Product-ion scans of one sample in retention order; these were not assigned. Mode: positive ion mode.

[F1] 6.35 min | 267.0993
267.103   999 | 172.992   152 | 228.064   147 | 254.956   138 | 243.931   134 | 209.939   129 | 171.960   124 | 97.066   120 | 214.065   120 | 244.976   120 | 265.136   120 | 97.989   110 | 163.925   106 | 245.072   106

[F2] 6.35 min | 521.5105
184.076   999 | 518.330   525 | 507.495   379 | 498.498   303 | 184.112   200 | 519.323   186 | 430.348   146 | 214.994   142 | 510.009   131 | 167.969   128 | 255.112   128 | 468.027   128 | 479.128   124 | 134.037   120

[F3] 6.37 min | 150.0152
150.016   999 | 132.005   138 | 137.977   96 | 118.035   65 | 133.986   62

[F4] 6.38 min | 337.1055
337.107   999 | 312.936   234 | 312.040   157 | 278.289   124 | 290.076   124 | 286.905   120 | 278.876   110 | 133.104   107 | 207.106   107 | 293.129   107 | 296.907   107 | 317.935   104 | 266.088   100 | 323.081   100

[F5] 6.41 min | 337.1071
337.108   999 | 312.932   201 | 235.169   126 | 299.907   108 | 315.993   105 | 293.034   99 | 276.980   96 | 221.922   90 | 281.084   81 | 335.039   81 | 271.915   78 | 229.024   75 | 229.089   72 | 284.052   72

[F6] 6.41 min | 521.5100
507.501   999 | 498.496   581 | 184.073   447 | 509.997   219 | 516.492   219 | 443.875   209 | 387.103   189 | 519.000   184 | 257.175   179 | 329.866   179 | 364.816   179 | 402.443   179 | 339.977   174 | 398.825   164

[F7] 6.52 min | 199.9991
199.998   999 | 176.014   313 | 174.983   201 | 194.023   163 | 170.962   145 | 176.952   140 | 135.965   112 | 137.995   112 | 140.960   107 | 135.041   103 | 158.970   98 | 85.052   89 | 175.978   89 | 157.962   65

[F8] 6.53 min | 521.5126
518.330   999 | 519.329   857 | 507.498   669 | 498.496   446 | 184.072   385 | 451.490   181 | 104.106   178 | 185.077   171 | 510.008   145 | 86.102   123 | 498.434   123 | 125.002   113 | 495.348   110 | 519.001   110

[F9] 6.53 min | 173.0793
150.015   999 | 173.080   451 | 115.885   73 | 128.072   70 | 115.116   63 | 133.967   53 | 132.000   48 | 163.173   45 | 130.966   43

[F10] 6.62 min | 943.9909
943.995   999 | 635.283   766 | 575.269   564 | 636.297   354 | 347.668   211 | 637.289   206 | 927.045   206 | 576.270   193 | 624.741   184 | 762.711   161 | 666.777   148 | 259.102   134 | 578.757   134 | 614.183   134

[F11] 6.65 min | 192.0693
178.059   999 | 190.071   289 | 187.064   189 | 150.939   125 | 178.014   125 | 151.097   121 | 169.053   114 | 179.119   111 | 181.058   111 | 150.021   100 | 160.038   100 | 187.016   96 | 179.059   78 | 86.967   71

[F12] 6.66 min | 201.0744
178.057   999 | 187.060   237 | 176.975   233 | 192.068   216 | 169.053   209 | 149.035   206 | 177.978   161 | 183.079   130 | 114.979   124 | 147.117   96 | 155.003   96 | 191.065   96 | 194.990   96 | 145.067   89

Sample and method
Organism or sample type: Citrus sinensis
Mass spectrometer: maXis 4G
Preparation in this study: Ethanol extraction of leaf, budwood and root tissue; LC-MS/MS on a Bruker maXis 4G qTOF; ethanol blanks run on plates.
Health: Survivor
Material: Leaf
Genotype: rootstock Swingle
Setting: orchard grove
Extract: ethanol
Strain: Hamlin scion
Disease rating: 1
Study: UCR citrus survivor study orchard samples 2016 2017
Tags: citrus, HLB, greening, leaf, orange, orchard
